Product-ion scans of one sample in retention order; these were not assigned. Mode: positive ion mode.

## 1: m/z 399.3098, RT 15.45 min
MAJOR (> 50 %) at m/z 399.311.
MODERATE (10–50 %) at m/z 288.066 309.151 381.315.
MINOR (≤ 10 %) at m/z 135.003 161.016 162.994 163.065 233.085 242.283 247.734 284.278 313.128 319.937 329.148 331.100 355.208 363.397.

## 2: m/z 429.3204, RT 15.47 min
MAJOR (> 50 %) at m/z 429.324.
MODERATE (10–50 %) at m/z 158.964 226.953 427.343.
MINOR (≤ 10 %) at m/z 123.086 158.994 181.049 211.021 235.079 237.763 244.089 253.082 284.104 292.099 292.988 317.199 332.213 345.230.

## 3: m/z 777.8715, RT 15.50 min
MAJOR (> 50 %) at m/z 777.873.
MODERATE (10–50 %) at m/z 157.123 177.119 215.162 268.997 411.280 480.656 561.328 588.738 604.410 719.843 722.970 724.367 724.813 728.460 730.164 758.555 758.802.

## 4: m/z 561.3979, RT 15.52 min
MAJOR (> 50 %) at m/z 559.422 561.401.
MODERATE (10–50 %) at m/z 117.091 158.964 269.144 311.036 330.847 455.011 559.518.
MINOR (≤ 10 %) at m/z 135.001 152.967 203.066 212.048 252.974 303.168 323.221 337.944 545.029.

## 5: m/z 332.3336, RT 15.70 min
MAJOR (> 50 %) at m/z 240.271 332.334.
MODERATE (10–50 %) at m/z 241.272.
MINOR (≤ 10 %) at m/z 91.056 124.091 165.118 232.107 242.275 242.947 264.077 270.186 273.234 276.120 312.217 330.329.

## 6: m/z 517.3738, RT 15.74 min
MAJOR (> 50 %) at m/z 517.374.
MODERATE (10–50 %) at m/z 158.964 177.017 312.977 362.018 490.206 515.393.
MINOR (≤ 10 %) at m/z 107.968 175.037 214.032 230.005 313.142 378.336 382.151 383.008 451.262 477.033 499.548.

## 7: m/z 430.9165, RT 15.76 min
MAJOR (> 50 %) at m/z 429.319.
MODERATE (10–50 %) at m/z 158.966 161.021 226.952 268.061 280.946 426.252 429.063.
MINOR (≤ 10 %) at m/z 181.016 205.127 226.044 232.981 259.143 345.250 376.149 387.281 389.025 391.179.

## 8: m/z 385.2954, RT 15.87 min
MAJOR (> 50 %) at m/z 385.297.
MODERATE (10–50 %) at m/z 162.020 216.928 383.313.
MINOR (≤ 10 %) at m/z 120.987 162.999 173.002 176.065 209.039 214.094 233.979 271.142 283.245 286.319 297.145 302.198 343.173 382.338.

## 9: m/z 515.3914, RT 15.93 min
MAJOR (> 50 %) at m/z 515.394.
MODERATE (10–50 %) at m/z 135.005 158.964 189.013 247.014 264.061 315.125 317.039 335.019 345.256 422.484.
MINOR (≤ 10 %) at m/z 107.967 209.025 226.947 227.960 311.012 346.255 408.791.

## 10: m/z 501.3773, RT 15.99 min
MAJOR (> 50 %) at m/z 501.378.
MODERATE (10–50 %) at m/z 107.970 120.991 129.986 158.962 192.021 226.951 279.094 299.126 365.038 435.246.
MINOR (≤ 10 %) at m/z 132.982 136.010 149.020 175.039 207.959 330.999 436.179.

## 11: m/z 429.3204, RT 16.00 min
MAJOR (> 50 %) at m/z 429.323.
MODERATE (10–50 %) at m/z 90.981 117.068 158.965 226.955 234.088 337.303 345.243 382.276 427.340.
MINOR (≤ 10 %) at m/z 191.068 217.077 256.048 343.214 359.146 392.163 400.173 424.770.

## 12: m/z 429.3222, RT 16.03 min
MAJOR (> 50 %) at m/z 429.318.
MODERATE (10–50 %) at m/z 158.965 226.953 343.222 427.321 427.343.
MINOR (≤ 10 %) at m/z 136.003 156.019 161.016 170.103 227.092 290.167 345.234 347.270 361.049 361.162 376.152 427.195.

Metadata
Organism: Homo sapiens
Acquired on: maXis
Material: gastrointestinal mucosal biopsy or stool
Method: organic extract, maXis
Data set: Human dataset
